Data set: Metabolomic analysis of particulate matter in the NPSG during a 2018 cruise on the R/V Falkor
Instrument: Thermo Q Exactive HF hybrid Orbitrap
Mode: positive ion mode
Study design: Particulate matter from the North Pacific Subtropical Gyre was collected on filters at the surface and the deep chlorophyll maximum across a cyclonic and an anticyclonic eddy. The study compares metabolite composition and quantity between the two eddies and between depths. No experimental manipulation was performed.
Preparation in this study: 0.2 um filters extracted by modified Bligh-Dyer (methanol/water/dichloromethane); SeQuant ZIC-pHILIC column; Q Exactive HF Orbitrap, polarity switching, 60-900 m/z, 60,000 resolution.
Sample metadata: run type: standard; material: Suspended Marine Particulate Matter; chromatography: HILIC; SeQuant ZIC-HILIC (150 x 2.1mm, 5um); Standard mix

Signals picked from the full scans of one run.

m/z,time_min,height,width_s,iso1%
564.143,1.51,1.7e5,8,-
87.092,1.53,3.2e5,4,-
437.074,1.57,2.4e5,6,-
432.118,1.59,1.1e6,6,19
333.080,1.59,1.4e5,7,-
387.180,1.62,3.2e5,8,25
404.207,1.62,3.2e5,8,27
87.092,1.64,2.3e5,4,-
192.138,1.67,3.5e5,6,13
228.196,1.67,1.9e5,28,-
260.165,1.77,1.9e6,14,19
327.031,1.88,1.9e5,8,-
305.049,1.90,2.5e5,8,-
171.102,1.90,2.2e5,538,-
172.133,1.91,3.0e5,9,-
320.207,1.93,1.7e5,433,-
100.076,1.95,6.1e5,233,-
151.042,1.98,9.4e5,7,-
87.045,1.98,4.6e5,7,-
119.016,1.98,1.2e5,5,-
102.092,2.10,1.7e5,29,-
138.091,2.16,2.7e6,136,9
114.092,2.16,4.2e5,609,-
302.196,2.16,1.4e5,8,-
183.102,2.18,4.2e5,101,10
94.546,2.18,2.7e5,12,-
202.180,2.18,2.2e5,6,-
155.107,2.18,2.1e5,453,-
210.160,2.18,1.9e5,7,-
218.139,2.18,1.6e5,6,-
170.118,2.18,1.6e5,448,-
165.091,2.18,1.6e5,449,-
187.144,2.18,1.4e5,6,-
97.065,2.19,8.3e5,242,-
169.086,2.19,8.2e5,402,9
95.086,2.19,5.0e5,479,-
227.128,2.19,4.6e5,30,13
115.076,2.19,4.1e5,447,-
109.065,2.19,3.9e5,505,-
99.045,2.19,2.8e5,491,-
